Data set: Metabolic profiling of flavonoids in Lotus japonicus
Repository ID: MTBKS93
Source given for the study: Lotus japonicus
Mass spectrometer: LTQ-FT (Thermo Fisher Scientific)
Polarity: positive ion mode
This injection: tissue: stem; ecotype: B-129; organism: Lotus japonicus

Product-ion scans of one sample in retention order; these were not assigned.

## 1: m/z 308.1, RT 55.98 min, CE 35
106.1	1
175.1	11
180.1	4
202.0	35
203.1	3
208.2	9
209.2	12
210.3	1
216.2	3
223.1	3
238.2	3
240.0	1
244.1	100
245.1	24
246.1	2
265.9	60
267.0	5
280.1	97
281.0	10

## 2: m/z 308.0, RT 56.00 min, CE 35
175.1	11
180.1	4
201.9	30
202.9	3
208.2	8
209.1	9
210.2	2
216.1	3
223.0	3
238.0	4
244.1	99
245.1	23
246.0	2
265.9	69
267.0	9
280.0	100
281.0	14

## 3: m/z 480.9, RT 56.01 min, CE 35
438.0	27
439.2	18
440.0	100
441.0	18
454.9	1
455.7	5
456.7	4
457.6	16
458.6	2

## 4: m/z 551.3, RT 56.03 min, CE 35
179.9	1
183.3	2
185.0	4
210.2	13
211.2	4
227.8	1
243.1	4
246.0	1
324.2	100
325.2	14
389.8	2
412.4	3
421.8	2
429.4	3
437.9	12
438.7	4
440.7	2
446.2	2
447.2	1
468.7	7
470.1	2
470.9	2
477.9	1
485.1	1
486.0	3
494.7	14
495.4	8
500.7	2
504.0	1
532.3	1
536.2	2
538.3	1
542.8	5

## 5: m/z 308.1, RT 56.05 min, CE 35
175.0	11
180.0	5
201.9	36
203.0	3
203.9	1
208.2	9
209.1	13
210.2	1
216.1	2
223.1	3
237.9	3
244.1	87
245.0	26
246.1	10
265.9	73
266.9	12
268.0	2
269.0	1
280.0	100
281.0	15
282.1	6

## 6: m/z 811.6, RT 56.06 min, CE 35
308.2	2
438.1	5
439.2	1
455.5	1
456.3	3
531.8	2
538.3	1
609.7	1
626.3	3
658.3	1
665.8	5
666.6	4
680.1	37
680.9	14
682.3	2
689.1	2
690.9	1
713.9	2
715.0	1
722.4	8
723.3	3
727.6	3
736.6	100
737.5	19
738.7	2
756.3	1
780.6	1
781.6	1
788.2	13
789.2	6
790.1	2
793.2	4
794.0	2
801.8	14
802.4	2

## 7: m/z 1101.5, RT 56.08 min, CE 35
339.2	6
357.3	1
372.4	1
391.2	2
485.3	13
486.3	10
504.3	4
514.3	3
536.3	3
598.4	3
607.3	10
632.3	5
637.4	1
647.3	19
648.4	5
665.3	100
666.4	11
712.4	1
730.3	1
745.2	4
746.3	1
833.5	2
834.3	4
859.4	4
874.3	2
875.5	1
891.5	6
892.4	11
970.5	2
971.5	2
988.4	2
1043.4	35
1044.4	3
1073.5	2
1083.5	22
1084.6	7

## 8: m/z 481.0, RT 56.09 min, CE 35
438.1	60
439.4	24
440.1	100
441.0	7
454.8	2
455.6	8
456.8	5
457.6	12

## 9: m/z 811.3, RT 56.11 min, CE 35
308.2	2
344.0	1
438.1	6
439.2	2
456.2	2
538.4	1
555.5	1
665.7	6
666.5	6
671.3	2
680.1	44
681.1	8
722.6	8
723.6	2
727.2	1
727.8	2
728.6	2
736.6	100
737.5	17
738.5	2
779.3	1
780.4	2
788.1	13
789.0	5
793.1	6
794.1	2
794.9	1
801.4	2
802.1	6

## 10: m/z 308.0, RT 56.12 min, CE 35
106.1	1
175.0	12
180.1	4
202.1	34
203.2	4
208.1	9
209.1	10
210.1	1
216.1	3
223.0	2
238.0	3
239.9	1
244.0	87
245.1	23
246.1	3
265.9	71
267.0	10
267.9	1
276.3	1
280.0	100
281.1	10

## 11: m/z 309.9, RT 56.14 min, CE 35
175.0	4
176.2	2
177.1	8
180.1	2
182.1	1
197.1	3
202.0	12
203.1	6
204.0	23
205.1	1
208.1	7
209.1	10
210.1	5
211.1	4
218.2	3
225.0	4
235.0	3
239.0	1
240.0	3
244.0	36
245.1	24
246.1	76
247.1	20
253.1	2
255.0	3
265.1	2
266.1	2
267.2	14
268.0	65
269.0	8
280.0	3
280.9	13
282.0	100
283.1	13
293.2	1

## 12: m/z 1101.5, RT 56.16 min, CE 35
339.2	5
357.2	1
372.3	2
391.2	1
485.4	10
486.4	7
487.3	2
504.3	4
514.4	3
536.2	3
598.4	2
607.3	10
608.3	3
632.2	4
637.3	1
647.3	21
648.3	7
649.5	1
665.3	100
666.3	27
745.4	3
834.4	5
859.4	3
873.7	1
874.5	2
891.3	5
892.3	12
893.4	2
970.4	2
988.4	3
989.4	2
1043.4	39
1044.6	7
1074.5	1
1083.6	19
1084.6	12

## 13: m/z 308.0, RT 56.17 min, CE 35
106.1	1
174.9	11
180.2	4
202.0	35
203.1	3
208.1	9
209.2	12
210.1	1
216.1	3
223.1	2
238.1	4
240.2	1
244.0	100
245.0	28
246.1	1
265.9	72
266.9	11
280.0	99
281.0	11

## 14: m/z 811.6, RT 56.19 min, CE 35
308.2	4
344.0	3
421.3	2
438.0	14
439.3	3
455.6	3
456.4	3
532.1	2
538.3	2
555.3	1
609.4	2
626.4	2
666.1	16
667.2	3
671.5	3
680.1	66
681.1	13
682.1	2
722.6	19
723.6	4
727.8	6
728.6	3
736.4	100
737.0	89
738.0	13
779.5	2
780.5	3
788.1	25
789.0	8
790.2	2
793.2	10
793.9	5
794.5	3
795.2	1
801.8	18
802.5	6

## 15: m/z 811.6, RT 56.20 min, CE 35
308.3	3
396.4	1
407.2	2
438.0	6
439.4	2
456.0	4
555.3	2
609.6	1
611.1	2
657.4	1
666.0	11
666.8	2
679.7	25
680.5	23
681.4	4
682.5	1
715.1	1
722.7	11
723.5	5
727.8	3
736.5	100
737.5	23
738.5	2
764.0	1
780.3	1
788.1	22
788.9	5
790.3	2
792.9	2
793.8	6
794.4	2
795.2	2
801.8	13
802.9	1

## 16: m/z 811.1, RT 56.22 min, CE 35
290.3	1
308.0	2
399.1	1
438.1	5
439.2	2
456.1	2
538.5	3
609.3	1
665.8	5
666.4	3
667.1	3
671.5	1
680.0	43
680.9	7
681.6	3
682.3	1
722.6	11
723.6	2
728.0	3
728.9	1
736.6	100
737.5	18
780.5	1
788.0	18
789.1	6
793.0	7
793.8	4
794.8	2
801.6	3

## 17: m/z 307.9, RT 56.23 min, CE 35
175.0	12
176.2	1
180.1	4
202.0	36
203.0	3
208.1	9
209.1	11
210.0	2
216.2	2
223.0	3
237.9	3
240.1	1
244.0	97
245.1	28
246.1	2
265.9	68
266.9	10
267.9	1
280.0	100
281.1	12

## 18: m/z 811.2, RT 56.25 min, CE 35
308.2	5
344.0	2
421.3	3
438.0	13
439.2	3
456.4	3
532.0	2
538.3	3
555.3	3
566.3	1
657.5	2
666.0	16
666.9	4
670.9	1
671.7	4
679.8	40
680.5	43
681.4	2
682.0	4
722.6	17
723.6	4
727.7	4
728.4	4
736.4	100
737.0	96
738.0	15
780.0	2
788.1	28
788.8	5
789.4	3
792.8	5
793.6	9
794.5	4
795.4	2
801.7	17
802.5	3

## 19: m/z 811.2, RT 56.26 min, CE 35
242.1	2
308.3	4
344.0	2
407.5	1
421.3	2
438.0	20
439.2	2
440.0	2
456.2	5
457.9	1
532.1	3
555.4	3
556.2	1
626.3	2
666.0	12
667.3	5
671.5	1
679.8	34
680.6	38
682.7	1
722.4	8
723.0	4
723.8	3
727.6	2
729.0	2
736.3	100
737.0	86
737.9	15
739.7	1
788.1	33
789.4	6
793.1	10
793.8	4
794.9	3
801.6	12
802.5	3

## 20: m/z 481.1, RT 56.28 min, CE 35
438.0	2
439.2	21
440.0	100
441.0	18
456.8	7
457.6	14
458.7	2

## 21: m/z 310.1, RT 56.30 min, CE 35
175.1	6
177.1	7
180.0	4
182.2	1
197.1	4
201.9	12
203.1	4
204.1	22
205.1	2
208.1	5
209.1	10
210.1	6
211.2	4
216.2	1
218.1	1
225.0	3
235.2	2
239.9	4
244.0	34
245.1	23
246.1	70
247.2	16
253.1	2
255.0	2
266.0	3
267.2	9
268.0	68
269.0	9
280.1	2
281.0	12
282.0	100
282.9	14
293.2	4

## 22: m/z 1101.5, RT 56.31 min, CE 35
339.2	6
357.2	2
372.2	2
391.2	3
485.3	12
486.3	10
504.3	3
514.2	3
536.3	3
598.4	2
607.3	8
608.5	3
632.3	5
637.3	2
647.3	20
648.4	6
665.2	100
666.4	19
712.4	2
745.4	3
833.8	2
834.4	3
859.3	5
874.4	2
891.5	8
892.3	12
893.4	2
970.3	2
971.5	2
988.4	3
1042.8	2
1043.4	36
1044.5	5
1073.5	1
1083.5	22
1084.6	8

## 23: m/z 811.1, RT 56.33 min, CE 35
308.3	3
344.1	1
438.0	6
439.2	2
455.9	2
456.5	1
532.1	1
538.3	2
555.3	2
626.4	1
666.0	10
667.0	2
671.8	1
680.1	43
681.1	9
714.3	1
722.4	6
723.1	6
727.7	2
728.5	2
736.6	100
737.5	19
738.4	2
787.8	11
788.6	9
789.4	2
793.1	5
794.1	4
801.4	4
802.2	3

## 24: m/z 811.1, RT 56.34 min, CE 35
308.3	2
421.3	1
439.4	1
456.3	2
538.5	1
555.4	1
666.0	6
666.7	6
671.3	1
680.0	25
680.7	23
681.6	1
722.8	10
723.7	2
727.8	4
728.6	1
736.7	100
738.0	4
780.4	1
788.2	16
789.1	3
793.2	6
794.1	3
801.7	2

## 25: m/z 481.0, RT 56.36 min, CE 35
438.1	5
439.4	23
440.0	100
441.0	18
456.3	2
457.4	19
458.6	2

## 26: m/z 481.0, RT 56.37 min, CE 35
438.1	2
439.0	13
439.9	100
441.0	17
457.0	6
457.6	14
458.6	2

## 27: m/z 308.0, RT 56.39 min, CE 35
175.0	9
180.1	4
202.0	32
203.1	3
208.1	7
209.1	11
210.1	1
216.1	2
223.0	2
238.0	2
244.0	92
245.1	27
246.1	2
265.9	68
266.9	9
267.8	1
280.0	100
281.1	12

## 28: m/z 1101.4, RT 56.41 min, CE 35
339.2	5
357.3	3
391.3	3
485.3	12
486.3	9
487.2	2
504.3	5
514.2	2
536.4	2
598.5	5
599.2	1
607.3	8
608.5	4
619.4	2
632.4	4
647.2	25
648.3	6
665.3	100
666.3	35
712.6	2
745.1	2
745.8	2
746.4	2
834.4	3
859.3	6
891.5	6
892.4	15
893.3	2
970.5	3
971.3	2
988.4	4
1043.4	40
1044.6	9
1073.5	2
1083.6	19
1084.6	10

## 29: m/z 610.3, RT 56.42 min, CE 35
174.3	3
195.1	10
224.2	2
236.1	5
254.1	2
321.3	1
333.4	1
336.1	2
354.1	1
365.2	12
366.4	7
367.4	1
368.3	11
369.1	3
380.3	3
397.2	100
398.3	22
399.3	3
404.2	2
413.5	2
436.2	14
437.1	2
448.2	86
449.2	21
450.3	4
522.5	2
561.1	1
577.4	21
578.4	6
579.2	2
587.1	2
591.0	1
592.3	3

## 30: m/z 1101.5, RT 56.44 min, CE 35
339.2	5
357.4	1
372.3	2
391.2	2
485.3	13
486.3	7
504.2	3
514.2	3
536.3	2
598.4	3
607.3	8
632.3	4
637.4	1
647.3	21
648.4	4
665.3	100
666.3	8
745.3	3
746.4	1
833.3	1
834.3	4
859.3	4
873.7	1
874.4	2
875.3	2
891.7	8
892.4	10
893.4	1
970.4	2
971.5	1
988.4	2
1043.4	33
1044.5	2
1073.5	2
1083.5	24
1084.7	6
